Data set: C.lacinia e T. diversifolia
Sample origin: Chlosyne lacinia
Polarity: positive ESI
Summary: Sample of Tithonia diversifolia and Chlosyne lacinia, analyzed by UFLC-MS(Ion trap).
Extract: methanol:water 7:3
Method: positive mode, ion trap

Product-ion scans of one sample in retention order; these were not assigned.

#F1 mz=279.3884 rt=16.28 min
{219.1195, 100} / {149.1214, 56} / {205.1061, 32} / {201.1286, 5} / {261.1167, 3} / {173.1790, 2}

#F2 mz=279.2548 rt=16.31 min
{219.1185, 100} / {149.1694, 100} / {205.1033, 30} / {201.0554, 23} / {243.1173, 11} / {237.9657, 9} / {167.1483, 8} / {245.1485, 3} / {237.1483, 3} / {235.2420, 2}

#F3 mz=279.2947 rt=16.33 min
{219.1062, 100} / {149.1272, 48} / {205.1360, 23} / {201.1414, 10} / {191.2108, 4} / {255.8981, 3} / {242.0858, 3} / {221.1794, 3} / {250.2733, 3}

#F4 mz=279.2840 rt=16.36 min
{219.1497, 100} / {149.0805, 58} / {205.1322, 23} / {201.1151, 22} / {223.1481, 6} / {261.2488, 6} / {255.7422, 2} / {216.1794, 2}

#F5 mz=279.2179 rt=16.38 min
{149.1538, 100} / {219.1355, 70} / {201.1236, 44} / {205.0987, 30} / {167.1157, 9} / {204.7930, 5} / {250.8355, 4} / {233.0246, 2}

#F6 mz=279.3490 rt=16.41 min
{219.1246, 100} / {149.1159, 77} / {205.0977, 56} / {201.0820, 20} / {197.0972, 3} / {223.1479, 3} / {243.2419, 2} / {256.0224, 1}

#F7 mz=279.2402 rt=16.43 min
{219.1503, 100} / {149.1273, 51} / {205.1822, 31} / {201.1105, 11} / {233.1140, 5} / {269.9615, 4} / {243.1972, 3} / {167.0850, 3} / {218.7731, 3} / {147.1171, 2} / {255.9608, 1}

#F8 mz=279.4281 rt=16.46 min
{219.1140, 100} / {149.1179, 39} / {205.1326, 27} / {201.1197, 12} / {243.1200, 4} / {217.2108, 3} / {81.1168, 2} / {197.1483, 2} / {237.2107, 2} / {190.1172, 1}

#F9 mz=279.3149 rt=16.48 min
{219.1439, 100} / {149.1078, 69} / {205.0991, 13} / {263.2107, 6} / {250.2733, 6} / {233.2109, 6} / {201.0763, 6} / {223.1084, 5} / {167.0858, 5} / {243.3043, 2} / {215.2100, 1}

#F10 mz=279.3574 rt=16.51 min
{219.0924, 100} / {149.1141, 69} / {205.1450, 33} / {201.1214, 20} / {150.1483, 5} / {175.0541, 2} / {191.2107, 2} / {223.1472, 2} / {243.1785, 1} / {182.0537, 1} / {255.9294, 1} / {173.0224, 1}

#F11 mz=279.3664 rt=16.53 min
{219.1344, 100} / {149.1284, 70} / {205.1525, 27} / {201.1094, 16} / {220.2619, 3} / {233.1796, 3} / {261.0856, 2} / {255.9610, 2} / {225.0727, 2} / {221.1797, 1}

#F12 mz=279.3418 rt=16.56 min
{219.1490, 100} / {149.1394, 70} / {205.0973, 32} / {201.0742, 12} / {261.2424, 11} / {215.1891, 5} / {238.0065, 4} / {251.1169, 3} / {233.0570, 3} / {159.1793, 2} / {191.0546, 2} / {138.1478, 1}

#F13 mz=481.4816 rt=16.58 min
{424.2392, 100} / {435.2722, 97} / {294.1480, 31} / {436.2799, 13} / {425.2361, 13} / {378.2181, 8} / {463.2862, 7} / {295.1547, 7} / {379.2081, 6} / {266.1125, 6} / {350.2708, 6} / {312.1623, 3} / {368.2754, 3} / {351.2003, 3} / {413.2387, 2} / {407.2069, 2} / {267.0500, 1} / {240.0857, 1}

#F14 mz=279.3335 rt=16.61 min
{219.1075, 100} / {149.1350, 51} / {205.1075, 32} / {201.1449, 24} / {237.9920, 5} / {223.0404, 4} / {191.1495, 4} / {261.1794, 3} / {195.1795, 2} / {190.8046, 2} / {243.3028, 2} / {220.0845, 1}

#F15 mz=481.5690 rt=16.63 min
{424.2215, 100} / {435.2911, 92} / {425.1919, 32} / {294.1123, 24} / {436.2694, 14} / {378.2013, 8} / {379.1909, 6} / {295.1199, 4} / {463.3179, 4} / {367.1699, 3} / {407.2291, 3} / {324.2127, 2} / {464.2609, 2} / {351.1856, 2} / {368.1687, 2} / {266.1478, 2} / {406.2310, 2} / {413.3321, 2}

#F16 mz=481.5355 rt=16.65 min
{424.2340, 100} / {435.2823, 89} / {294.1321, 38} / {425.1840, 32} / {436.2903, 22} / {379.2747, 10} / {463.2920, 6} / {378.1696, 4} / {350.2038, 4} / {295.1955, 4} / {438.2049, 3} / {367.2493, 3} / {413.2010, 3} / {266.0590, 2} / {267.0865, 2} / {407.2306, 2} / {322.1170, 2} / {324.1977, 1}

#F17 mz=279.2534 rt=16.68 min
{219.1296, 100} / {149.1594, 90} / {205.1825, 35} / {201.2040, 19} / {261.2004, 12} / {215.1483, 10} / {191.1482, 8} / {199.2101, 4} / {223.2103, 3}

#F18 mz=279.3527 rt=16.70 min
{219.1405, 100} / {149.1106, 46} / {205.1583, 32} / {201.1021, 17} / {261.2112, 8} / {147.1479, 6} / {161.1479, 4} / {191.1629, 4} / {166.9915, 2} / {223.1940, 2}

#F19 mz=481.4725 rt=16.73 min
{424.2226, 100} / {435.2681, 56} / {294.0906, 13} / {425.2410, 11} / {436.2811, 9} / {368.1916, 4} / {378.0230, 3} / {378.2388, 3} / {350.2286, 3} / {435.5269, 3} / {464.2798, 3} / {379.2379, 2} / {266.1086, 2} / {282.1375, 2} / {407.2138, 2} / {311.0858, 2} / {310.0545, 2} / {368.3707, 1}

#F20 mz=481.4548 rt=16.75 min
{424.2448, 100} / {435.2758, 80} / {294.1229, 28} / {436.3155, 16} / {425.2215, 15} / {378.2181, 7} / {350.2080, 6} / {463.2450, 5} / {379.2543, 5} / {266.1359, 3} / {323.1422, 3} / {464.1776, 3} / {368.2392, 2} / {312.1260, 2} / {311.1172, 2} / {351.1079, 2} / {350.4204, 2} / {281.1480, 1}

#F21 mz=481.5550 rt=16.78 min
{424.2137, 100} / {435.2897, 78} / {294.1224, 31} / {436.3013, 16} / {425.2737, 13} / {378.2017, 11} / {379.2208, 5} / {350.1958, 3} / {324.2430, 3} / {407.2467, 3} / {351.1694, 2} / {463.2853, 2} / {295.1164, 2} / {439.2322, 2} / {368.2006, 2} / {464.2145, 2} / {367.2675, 2} / {312.0477, 1}

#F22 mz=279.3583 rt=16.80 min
{219.1521, 100} / {149.1134, 42} / {201.1022, 16} / {205.1675, 15} / {243.2122, 4} / {261.1852, 3} / {237.2421, 3} / {150.9602, 2} / {199.1172, 1}

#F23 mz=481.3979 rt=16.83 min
{424.2213, 100} / {435.2778, 95} / {294.1103, 31} / {425.2764, 14} / {436.2962, 10} / {463.2970, 7} / {379.2253, 7} / {378.2023, 7} / {413.2549, 5} / {368.2239, 5} / {266.1965, 4} / {324.2324, 4} / {438.2424, 3} / {295.0912, 2} / {350.1906, 2} / {310.1796, 2} / {321.0589, 2} / {392.2734, 2}

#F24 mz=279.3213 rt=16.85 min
{219.1336, 100} / {149.1262, 64} / {205.1503, 42} / {191.1750, 9} / {238.0545, 7} / {223.1174, 6} / {200.9503, 5} / {201.1522, 4} / {185.1173, 4} / {261.1487, 4} / {163.1483, 3} / {215.1796, 2} / {235.8982, 2} / {148.1158, 1}

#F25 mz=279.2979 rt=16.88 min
{219.1327, 100} / {149.1373, 74} / {205.1262, 39} / {201.0898, 18} / {222.2730, 4} / {233.2063, 4} / {173.1480, 3} / {163.0854, 2} / {250.2736, 2} / {260.2119, 2} / {165.1796, 2} / {261.1794, 1} / {223.1275, 1} / {243.3041, 1} / {220.2422, 1} / {194.2406, 1} / {177.1781, 1}

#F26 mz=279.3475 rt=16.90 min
{219.1221, 100} / {149.1157, 68} / {201.0697, 25} / {205.1800, 17} / {220.8983, 7} / {260.9609, 5} / {261.2307, 3} / {260.2108, 1}

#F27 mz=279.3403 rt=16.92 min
{219.1258, 100} / {149.1104, 60} / {205.1257, 25} / {201.0944, 15} / {204.7636, 3} / {191.1482, 2} / {261.0790, 2} / {161.1796, 2} / {167.1168, 2} / {223.2734, 1} / {247.2120, 1}

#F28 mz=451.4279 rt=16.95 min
{405.2360, 100} / {433.2151, 18} / {406.2234, 11} / {336.2230, 2} / {353.1966, 1}

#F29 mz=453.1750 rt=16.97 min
{336.1562, 100} / {406.2667, 29} / {407.2759, 26} / {308.1968, 9} / {435.2380, 6} / {354.2254, 4} / {405.2856, 3} / {353.2107, 3} / {434.2418, 2} / {363.1968, 2} / {435.3666, 1}

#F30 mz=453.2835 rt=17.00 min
{336.1671, 100} / {407.2565, 18} / {308.2033, 10} / {435.2491, 6} / {337.2010, 3} / {354.2043, 3} / {406.2422, 2} / {421.2733, 2} / {408.2734, 1}

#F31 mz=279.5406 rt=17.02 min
{219.1106, 100} / {149.1361, 60} / {205.1360, 23} / {201.0818, 8} / {220.2108, 2} / {183.0543, 1}

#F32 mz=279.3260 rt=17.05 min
{219.1206, 100} / {149.1109, 56} / {205.1378, 37} / {201.0882, 23} / {223.1590, 8} / {243.1695, 3} / {221.1486, 2} / {167.1967, 2}

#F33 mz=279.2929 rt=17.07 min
{219.1116, 100} / {149.1568, 48} / {201.1269, 22} / {205.1537, 16} / {223.2009, 3} / {261.3237, 2} / {260.2732, 2} / {243.1795, 2} / {167.0856, 1} / {152.9601, 1}

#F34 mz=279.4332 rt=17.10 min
{219.0935, 100} / {149.1199, 71} / {205.1594, 56} / {201.1539, 17} / {256.0543, 5} / {220.2418, 4} / {215.1169, 3} / {250.9606, 2} / {191.2416, 2} / {261.0231, 2} / {164.9919, 2} / {237.9579, 1}

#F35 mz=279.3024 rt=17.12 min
{219.1180, 100} / {149.1221, 40} / {205.1081, 23} / {201.1145, 15} / {165.1481, 3} / {243.2424, 2} / {175.2104, 2} / {215.2421, 1} / {250.9608, 1} / {220.8671, 1}

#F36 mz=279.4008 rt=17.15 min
{219.1312, 100} / {149.1480, 46} / {205.1287, 31} / {201.1242, 24} / {168.1479, 3} / {261.1227, 2} / {261.8984, 2} / {243.1170, 1}

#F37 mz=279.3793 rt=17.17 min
{219.1600, 100} / {149.1290, 65} / {205.1027, 58} / {201.1458, 11} / {223.1855, 8} / {243.2363, 6} / {159.1172, 4} / {154.0857, 4} / {173.1457, 3} / {261.0857, 3} / {191.0857, 2} / {220.0534, 1} / {149.9919, 1}

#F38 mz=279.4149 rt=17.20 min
{219.1294, 100} / {149.1205, 33} / {205.1405, 28} / {201.1298, 12} / {261.0267, 5} / {163.0546, 4} / {220.9606, 3} / {243.2108, 3} / {167.0542, 2} / {261.2326, 2} / {150.1210, 2}

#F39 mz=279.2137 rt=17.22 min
{219.1182, 100} / {149.1027, 80} / {205.1859, 41} / {201.1230, 8} / {223.2491, 3} / {242.9922, 2} / {237.9920, 2} / {242.2729, 2} / {181.2065, 2} / {191.0617, 2} / {163.2108, 2} / {252.2731, 2} / {215.2102, 2} / {232.9915, 1}

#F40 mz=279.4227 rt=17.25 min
{219.1415, 100} / {149.0989, 100} / {205.0789, 35} / {201.0972, 25} / {167.1169, 6} / {220.9296, 6} / {205.2332, 5} / {259.1176, 5} / {261.1792, 4} / {223.1669, 3} / {220.0546, 2}

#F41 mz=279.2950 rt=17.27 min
{219.1199, 100} / {149.1133, 96} / {205.1199, 42} / {201.1145, 30} / {147.1795, 5} / {186.1479, 4} / {165.1172, 2} / {191.0550, 2} / {223.2072, 1} / {200.2411, 1}

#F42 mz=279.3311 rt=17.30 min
{219.1324, 100} / {149.1172, 57} / {205.1034, 37} / {201.1558, 23} / {243.1460, 8} / {194.2108, 5} / {222.9928, 5} / {261.2216, 4} / {233.1793, 4} / {167.1482, 3} / {255.9827, 3} / {191.0854, 3} / {173.1419, 3}

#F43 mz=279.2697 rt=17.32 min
{219.1305, 100} / {149.1159, 42} / {201.1399, 26} / {205.1570, 13} / {201.2251, 3} / {243.1481, 2} / {237.2109, 2} / {223.2215, 2} / {241.9920, 2} / {159.1481, 1} / {261.9922, 1} / {215.1481, 1}

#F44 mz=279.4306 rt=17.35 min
{219.1372, 100} / {149.1095, 37} / {205.1096, 24} / {201.1042, 15} / {191.0614, 2} / {243.3043, 2}

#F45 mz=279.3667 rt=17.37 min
{219.1215, 100} / {149.1174, 84} / {205.1194, 77} / {201.1423, 14} / {251.1174, 5} / {223.1396, 5} / {237.2728, 4} / {261.2018, 2} / {167.1145, 1}

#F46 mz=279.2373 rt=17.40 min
{219.1819, 100} / {149.0723, 61} / {201.1300, 17} / {205.2308, 14} / {204.9551, 12} / {243.1171, 4} / {220.1164, 1}

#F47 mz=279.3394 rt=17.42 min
{149.1075, 100} / {219.1108, 93} / {205.0899, 29} / {201.0884, 10} / {251.2420, 6} / {223.0546, 5} / {201.2437, 4} / {242.8673, 3} / {238.9605, 3} / {261.3116, 2} / {261.0856, 2}

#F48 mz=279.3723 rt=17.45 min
{219.0837, 100} / {149.1270, 60} / {205.0994, 26} / {201.1737, 7} / {187.0859, 4} / {191.0234, 2} / {133.1177, 1} / {166.9316, 1}

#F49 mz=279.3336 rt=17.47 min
{219.1018, 100} / {149.1302, 79} / {205.1411, 23} / {204.8689, 22} / {201.2312, 15} / {152.9919, 7} / {201.0120, 5} / {167.1480, 5} / {206.9606, 4} / {189.9293, 2}

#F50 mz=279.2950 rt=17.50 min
{219.1093, 100} / {149.1210, 42} / {201.1378, 27} / {205.1411, 12} / {232.1483, 4} / {236.2732, 4} / {167.1170, 2} / {236.9610, 2} / {191.1478, 2} / {141.1171, 2}

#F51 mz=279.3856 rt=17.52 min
{219.1032, 100} / {149.1516, 78} / {205.1128, 51} / {201.1164, 31} / {191.0793, 10} / {190.0544, 8} / {261.2421, 4} / {223.1199, 4} / {206.2111, 2} / {162.2105, 2} / {215.1764, 1}

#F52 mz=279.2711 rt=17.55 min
{219.1232, 100} / {149.0927, 82} / {205.1273, 33} / {201.1407, 15} / {261.2289, 4} / {187.0557, 4} / {223.1126, 4} / {250.0856, 3} / {197.1796, 2} / {243.2422, 2} / {218.1795, 1}

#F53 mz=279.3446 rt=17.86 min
{219.1187, 100} / {149.1365, 52} / {205.1416, 29} / {201.1480, 21} / {261.2043, 7} / {146.1792, 4} / {187.2418, 3} / {251.8359, 2} / {243.0230, 1}

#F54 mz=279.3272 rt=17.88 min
{219.1913, 100} / {149.1166, 69} / {205.1402, 29} / {201.1004, 19} / {255.8669, 6} / {161.1481, 5} / {255.0853, 2} / {261.2686, 1}

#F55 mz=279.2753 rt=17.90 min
{219.1457, 100} / {149.1195, 68} / {205.1398, 27} / {201.1943, 17} / {251.1411, 5} / {223.0806, 3} / {173.1797, 3} / {261.1158, 1}

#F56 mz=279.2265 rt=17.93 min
{219.0784, 100} / {149.1511, 49} / {205.0863, 31} / {201.1192, 18} / {243.1481, 5} / {223.0855, 5} / {242.0863, 4} / {215.2730, 2} / {203.0859, 2} / {231.0537, 2} / {229.0231, 2} / {173.1168, 1} / {261.1480, 1}

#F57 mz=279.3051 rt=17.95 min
{219.1561, 100} / {149.1266, 52} / {205.1066, 28} / {201.0273, 10} / {201.2056, 3} / {237.9301, 3} / {191.1192, 2} / {207.0231, 2} / {185.1789, 1}

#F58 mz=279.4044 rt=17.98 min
{219.1235, 100} / {149.1582, 55} / {205.1062, 22} / {201.1209, 18} / {193.0544, 3} / {181.1167, 2} / {187.1486, 2}

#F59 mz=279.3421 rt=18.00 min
{219.1499, 100} / {149.1070, 64} / {205.1658, 37} / {201.1008, 18} / {223.1688, 6} / {129.1482, 3} / {243.1476, 2} / {190.0859, 2} / {202.0856, 2} / {261.3130, 1} / {193.2407, 1}

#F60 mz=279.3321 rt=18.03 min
{219.1270, 100} / {149.1597, 39} / {205.1210, 17} / {201.0878, 9} / {195.2107, 4} / {243.2399, 3} / {251.1799, 3} / {151.1480, 3} / {222.9006, 1} / {233.0540, 1}
